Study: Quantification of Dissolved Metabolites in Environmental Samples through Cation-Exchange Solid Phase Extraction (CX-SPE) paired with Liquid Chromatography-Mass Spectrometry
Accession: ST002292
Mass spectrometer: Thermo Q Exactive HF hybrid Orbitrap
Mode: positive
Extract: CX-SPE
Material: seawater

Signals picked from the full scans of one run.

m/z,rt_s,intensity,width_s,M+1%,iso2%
184.108,431,1.9e4,7,-,-
319.055,431,1.9e4,8,-,-
484.058,431,1.6e4,8,-,-
183.102,431,1.4e4,8,-,-
78.956,432,3.0e4,77,-,-
410.183,432,2.8e4,90,-,-
198.185,432,2.5e4,11,-,-
237.076,433,2.3e4,26,-,-
561.082,433,1.9e4,18,-,-
452.322,433,1.9e4,12,-,-
448.164,433,1.7e4,7,-,-
522.248,433,1.7e4,9,-,-
115.123,433,1.6e4,9,-,-
101.108,433,1.5e4,5,-,-
144.081,433,1.4e4,8,-,-
384.110,434,7.8e4,18,-,-
229.155,434,3.3e4,26,-,-
102.067,434,2.7e4,43,-,-
198.149,434,2.6e4,69,-,-
113.084,434,2.6e4,16,-,-
179.118,434,2.0e4,24,-,-
262.144,434,1.9e4,6,-,-
217.107,434,1.6e4,7,-,-
338.160,436,2.1e4,9,-,-
128.071,437,7.7e4,29,-,-
257.153,437,6.1e4,22,-,-
399.347,437,2.4e4,31,-,-
154.050,437,2.0e4,9,-,-
349.994,437,1.8e4,10,-,-
371.092,438,2.2e4,71,-,-
247.166,438,2.2e4,12,-,-
220.133,438,2.0e4,26,-,-
317.171,438,1.5e4,10,-,-
314.018,439,2.1e4,24,-,-
179.064,439,2.0e4,15,-,-
195.088,440,3.0e4,84,-,-
216.097,440,2.7e4,10,-,-
82.945,440,2.7e4,24,-,-
148.112,440,1.9e4,9,-,-
328.136,441,3.6e4,9,-,-
340.619,441,3.0e4,24,-,-
117.103,441,2.1e4,11,-,-
120.056,441,2.1e4,13,-,-
616.264,441,1.9e4,9,-,-
312.041,441,1.8e4,7,-,-
189.074,441,1.7e4,8,-,-
189.066,442,3.8e4,16,-,-
145.097,442,3.0e4,73,-,-
251.223,442,2.3e4,18,-,-
139.098,442,2.0e4,7,-,-
90.055,442,1.9e4,18,-,-
369.599,442,1.5e4,9,-,-
192.123,443,1.7e4,16,-,-
139.030,443,7.9e4,10,-,-
396.169,443,4.5e4,77,-,-
224.092,443,2.3e4,29,-,-
134.071,443,2.1e4,76,-,-
335.159,443,1.8e4,9,-,-
416.215,443,1.6e4,9,-,-
350.118,444,3.8e4,13,-,-
116.052,444,3.8e4,12,-,-
111.044,444,3.2e4,35,-,-
168.063,444,2.6e4,24,-,-
112.062,444,2.5e4,7,-,-
235.913,444,2.1e4,38,-,-
680.481,444,2.0e4,12,-,-
462.143,444,1.9e4,6,-,-
146.081,445,4.9e4,29,-,-
142.080,445,4.0e4,21,-,-
273.147,445,2.8e4,42,-,-
714.211,445,2.4e4,23,-,-
154.098,445,2.4e4,84,-,-
466.991,445,2.4e4,37,-,-
249.124,446,4.7e4,47,-,-
504.124,446,4.4e4,51,-,-
135.055,446,2.9e4,24,-,-
244.133,446,2.2e4,12,-,-
312.144,446,1.9e4,7,-,-
170.129,446,1.4e4,8,-,-
214.126,447,6.3e4,140,-,-
152.071,447,3.7e4,36,-,-
580.687,447,3.3e4,44,-,-
227.230,447,3.1e4,12,-,-
135.044,447,2.6e4,6,-,-
477.226,447,2.6e4,28,-,-
110.080,447,2.5e4,56,-,-
97.992,447,2.4e4,8,-,-
244.118,447,2.4e4,9,-,-
212.323,447,1.9e4,7,-,-
245.150,447,1.6e4,12,-,-
551.210,448,2.7e4,14,-,-
235.108,448,1.9e4,7,-,-
96.058,449,2.8e4,195,-,-
189.020,449,2.3e4,17,-,-
153.066,449,2.0e4,17,-,-
97.065,450,3.0e4,21,-,-
136.971,450,2.3e4,8,-,-
232.062,451,4.5e4,47,-,-
579.688,451,4.4e4,51,-,-
114.067,451,3.4e4,53,-,-
188.128,451,2.9e4,16,-,-
340.619,451,2.7e4,14,-,-
140.959,451,2.3e4,5,-,-
252.940,451,2.0e4,27,-,-
150.091,451,2.0e4,5,-,-
313.143,452,3.0e4,36,-,-
411.261,452,2.4e4,7,-,-
181.642,452,2.0e4,8,-,-
366.211,452,1.8e4,9,-,-
180.380,453,4.9e4,16,-,-
181.646,453,4.9e4,19,-,-
126.078,453,3.6e4,48,-,-
216.066,453,3.6e4,58,-,-
275.104,453,2.8e4,24,-,-
397.580,453,2.7e4,12,-,-
452.322,453,2.7e4,9,-,-
84.045,453,2.7e4,7,-,-
397.398,453,2.4e4,12,-,-
680.996,453,2.4e4,6,-,-
85.040,453,2.2e4,8,-,-
317.171,453,2.2e4,17,-,-
160.108,453,1.9e4,18,-,-
88.022,453,1.6e4,6,-,-
127.050,454,6.1e4,21,-,-
91.095,454,3.6e4,97,-,-
202.993,454,3.5e4,13,-,-
407.050,454,2.8e4,45,-,-
262.144,454,2.6e4,9,-,-
162.113,454,1.8e4,14,-,-
229.118,455,5.8e4,118,-,-
135.011,455,5.1e4,15,-,-
385.197,455,4.2e4,41,-,-
109.040,455,3.7e4,15,-,-
382.201,455,3.5e4,26,-,-
141.963,455,3.0e4,10,-,-
456.156,455,2.9e4,9,-,-
616.264,455,2.8e4,6,-,-
314.018,455,2.6e4,9,-,-
134.071,455,2.4e4,28,-,-
233.915,455,2.4e4,71,-,-
94.053,455,2.3e4,12,-,-
139.097,455,1.9e4,10,-,-
445.667,456,8.1e4,44,-,-
96.056,456,7.7e4,13,-,-
112.062,456,7.5e4,13,-,-
104.969,456,5.8e4,11,-,-
96.081,456,4.0e4,18,-,-
524.216,456,3.9e4,122,-,-
245.079,456,3.8e4,38,-,-
313.996,456,3.5e4,27,-,-
391.190,456,3.3e4,67,-,-
298.176,456,3.0e4,43,-,-
403.234,456,2.6e4,10,-,-
361.016,456,2.6e4,6,-,-
101.108,456,1.9e4,15,-,-
98.091,456,1.9e4,4,-,-
185.066,456,1.8e4,7,-,-
163.001,457,4.6e4,18,-,-
113.060,457,3.3e4,16,-,-
98.097,457,3.0e4,34,-,-
399.347,457,2.8e4,6,-,-
369.102,457,2.5e4,15,-,-
109.102,457,2.4e4,68,-,-
108.081,457,2.2e4,4,-,-
153.102,457,2.2e4,38,-,-
62.471,457,1.5e4,9,-,-
136.062,458,5.7e4,114,-,-
227.231,458,4.8e4,19,-,-
437.611,458,4.3e4,12,-,-
168.113,458,4.1e4,12,-,-
90.916,458,3.7e4,18,-,-
141.114,458,3.5e4,62,-,-
372.961,458,2.8e4,22,-,-
209.154,458,2.6e4,12,-,-
120.081,458,2.6e4,27,-,-
97.051,458,2.5e4,9,-,-
641.145,459,5.4e4,9,-,-
136.994,459,4.9e4,21,-,-
106.948,459,3.2e4,14,-,-
144.081,459,2.7e4,9,-,-
536.165,459,2.7e4,6,-,-
89.108,459,2.6e4,75,-,-
158.118,459,2.6e4,30,-,-
108.056,459,2.5e4,10,-,-
198.186,459,2.1e4,9,-,-
70.041,459,1.7e4,5,-,-
150.965,459,5.6e4,15,-,-
218.970,459,5.4e4,13,-,-
124.040,459,3.6e4,53,-,-
61.068,459,3.1e4,12,-,-
166.086,459,2.4e4,16,-,-
85.040,459,2.2e4,5,-,-
564.258,459,2.1e4,18,-,-
543.155,460,4.7e4,10,-,-
120.056,460,3.8e4,11,-,-
153.066,460,2.8e4,24,-,-
68.050,460,2.6e4,8,-,-
155.081,460,2.4e4,7,-,-
291.112,461,7.1e4,12,-,-
358.163,461,3.0e4,7,-,-
453.190,461,2.8e4,68,-,-
115.051,461,2.7e4,31,-,-
247.166,461,2.7e4,12,-,-
466.991,461,2.6e4,14,-,-
136.076,461,2.2e4,13,-,-
304.175,461,1.9e4,8,-,-
166.975,462,7.4e4,138,-,-
615.262,462,7.4e4,90,-,-
141.066,462,6.0e4,21,-,-
315.158,462,3.9e4,28,-,-
406.203,462,3.6e4,70,-,-
216.096,462,3.6e4,16,-,-
281.150,462,3.2e4,6,-,-
195.088,462,3.0e4,7,-,-
154.086,462,2.9e4,112,-,-
150.091,462,2.6e4,7,-,-
170.118,462,2.5e4,25,-,-
140.959,462,2.2e4,35,-,-
100.087,462,2.1e4,154,-,-
122.060,462,1.8e4,8,-,-
85.051,462,1.6e4,10,-,-
430.058,463,5.5e4,13,-,-
138.969,463,1.8e4,7,-,-
371.092,464,3.7e4,15,-,-
210.113,464,3.6e4,46,-,-
181.150,464,3.1e4,15,-,-
280.121,464,2.1e4,9,-,-
123.742,464,1.7e4,9,-,-
204.123,464,1.6e4,9,-,-
425.179,465,5.3e4,8,-,-
722.510,465,3.2e4,19,-,-
181.097,465,2.7e4,51,-,-
399.347,465,2.7e4,104,-,-
84.081,465,2.5e4,24,-,-
146.082,465,2.1e4,19,-,-
394.234,465,2.1e4,19,-,-
319.055,465,1.9e4,22,-,-
62.073,466,5.0e4,17,-,-
474.646,466,2.9e4,5,-,-
195.113,466,2.1e4,53,-,-
189.074,466,2.0e4,20,-,-
136.022,467,6.5e4,39,-,-
477.226,467,2.4e4,6,-,-
148.112,467,2.4e4,26,-,-
506.206,467,1.9e4,8,-,-
180.113,467,1.9e4,9,-,-
102.055,468,2.2e4,10,-,-
245.096,468,2.2e4,11,-,-
225.123,468,1.8e4,5,-,-
411.261,469,2.2e4,30,-,-
162.103,469,2.1e4,56,-,-
188.128,469,1.9e4,7,-,-
85.040,469,1.4e4,7,-,-
579.277,470,3.3e4,100,-,-
340.619,470,2.8e4,10,-,-
160.108,470,2.5e4,27,-,-
84.045,470,2.1e4,27,-,-
158.097,470,1.9e4,24,-,-
166.059,470,1.9e4,9,-,-
155.082,470,1.9e4,15,-,-
120.081,470,1.8e4,28,-,-
394.190,470,1.8e4,7,-,-
257.153,471,6.4e4,13,-,-
550.709,471,6.3e4,29,-,-
252.138,471,4.0e4,70,-,-
714.212,471,2.8e4,15,-,-
331.202,471,2.6e4,8,-,-
198.149,471,2.1e4,105,-,-
164.093,471,1.5e4,7,-,-
113.060,472,2.2e4,106,-,-
154.050,473,3.2e4,27,-,-
430.021,473,2.2e4,15,-,-
233.915,473,2.2e4,48,-,-
132.056,473,2.1e4,10,-,-
412.992,473,1.6e4,5,-,-
155.054,474,2.8e4,17,-,-
369.101,474,2.6e4,37,-,-
244.134,474,2.0e4,6,-,-
187.121,474,1.3e4,7,-,-
68.050,474,1.9e4,25,-,-
198.112,474,1.7e4,8,-,-
658.251,475,1.9e4,19,-,-
109.102,475,1.6e4,9,-,-
467.147,476,6.4e4,26,-,-
141.034,476,3.0e4,13,-,-
170.081,476,2.4e4,11,-,-
122.060,476,2.1e4,45,-,-
180.109,476,1.9e4,26,-,-
475.143,477,4.9e4,31,-,-
212.901,477,3.1e4,135,-,-
184.108,477,2.1e4,16,-,-
209.154,477,2.0e4,12,-,-
127.062,477,2.0e4,12,-,-
164.107,477,2.0e4,9,-,-
350.612,477,1.9e4,11,-,-
156.102,477,1.7e4,19,-,-
590.064,477,1.5e4,6,-,-
166.108,478,4.3e4,11,-,-
368.601,478,3.9e4,14,-,-
179.064,478,2.4e4,15,-,-
113.084,478,2.3e4,8,-,-
427.155,478,2.3e4,28,-,-
140.071,478,1.9e4,31,-,-
163.050,478,1.9e4,12,-,-
608.668,478,1.9e4,12,-,-
245.150,478,1.8e4,15,-,-
140.107,478,1.6e4,20,-,-
564.259,478,1.4e4,7,-,-
580.687,479,2.9e4,26,-,-
123.081,479,2.3e4,113,-,-
466.991,479,2.1e4,26,-,-
175.098,479,1.5e4,19,-,-
170.027,479,1.5e4,23,-,-
613.246,480,4.9e4,122,-,-
275.104,480,2.4e4,7,-,-
335.158,480,2.4e4,50,-,-
227.229,480,2.3e4,14,-,-
394.190,480,2.2e4,6,-,-
403.234,480,1.7e4,11,-,-
252.025,481,1.8e4,24,-,-
243.134,481,1.7e4,36,-,-
199.127,481,1.5e4,6,-,-
103.956,481,1.5e4,8,-,-
143.154,482,2.7e4,58,-,-
379.592,482,2.3e4,8,-,-
284.160,482,1.9e4,19,-,-
128.071,482,1.8e4,9,-,-
139.143,483,7.7e4,14,-,-
561.082,483,2.2e4,19,-,-
185.129,483,2.0e4,7,-,-
659.287,483,1.9e4,14,-,-
100.040,483,1.8e4,23,-,-
150.091,483,1.7e4,25,-,-
212.324,483,1.5e4,7,-,-
198.186,483,1.5e4,8,-,-
100.051,484,2.6e4,17,-,-
93.138,484,2.5e4,15,-,-
280.121,484,1.5e4,9,-,-
138.137,485,2.0e4,12,-,-
153.077,486,2.7e4,79,-,-
349.994,486,2.3e4,23,-,-
182.081,486,1.9e4,34,-,-
151.033,486,1.6e4,7,-,-
136.994,486,1.6e4,15,-,-
505.121,487,5.0e4,26,-,-
251.223,487,2.7e4,93,-,-
152.071,487,2.1e4,10,-,-
315.301,487,2.1e4,33,-,-
178.986,487,2.1e4,39,-,-
170.100,487,2.0e4,20,-,-
275.104,487,2.0e4,6,-,-
134.072,487,1.9e4,5,-,-
157.134,487,1.9e4,8,-,-
67.030,487,1.7e4,4,-,-
108.081,487,1.7e4,11,-,-
104.107,487,1.5e4,9,-,-
145.986,488,2.8e4,180,-,-
117.103,488,2.3e4,60,-,-
226.108,488,2.2e4,33,-,-
227.175,488,1.7e4,7,-,-
141.102,488,1.4e4,7,-,-
108.056,489,1.7e4,16,-,-
680.480,489,1.6e4,10,-,-
112.040,489,2.2e4,22,-,-
172.110,489,1.4e4,5,-,-
456.156,490,2.4e4,16,-,-
174.124,490,2.2e4,9,-,-
278.903,490,1.9e4,16,-,-
115.051,490,1.5e4,6,-,-
492.238,490,1.5e4,9,-,-
86.097,490,1.5e4,20,-,-
436.198,490,1.5e4,8,-,-
304.176,490,1.3e4,10,-,-
121.040,491,3.1e4,17,-,-
79.042,491,2.7e4,69,-,-
398.125,491,2.1e4,38,-,-
233.112,491,2.1e4,29,-,-
113.046,491,2.0e4,16,-,-
188.128,491,1.8e4,17,-,-
551.709,491,1.8e4,7,-,-
312.145,491,1.7e4,8,-,-
137.107,492,1.7e4,16,-,-
127.062,492,1.7e4,7,-,-
120.056,492,1.7e4,13,-,-
601.663,493,2.6e4,10,-,-
352.260,493,2.1e4,31,-,-
394.234,493,2.1e4,7,-,-
175.098,493,1.7e4,4,-,-
154.098,494,2.2e4,23,-,-
227.232,494,1.7e4,6,-,-
170.118,494,1.7e4,8,-,-
294.134,495,1.6e4,11,-,-
390.575,495,1.5e4,9,-,-
198.112,495,1.5e4,6,-,-
371.229,495,1.4e4,7,-,-
497.118,496,4.9e4,12,-,-
261.121,496,2.6e4,51,-,-
235.914,496,1.4e4,13,-,-
337.983,497,7.4e4,8,-,-
549.072,497,7.4e4,10,-,-
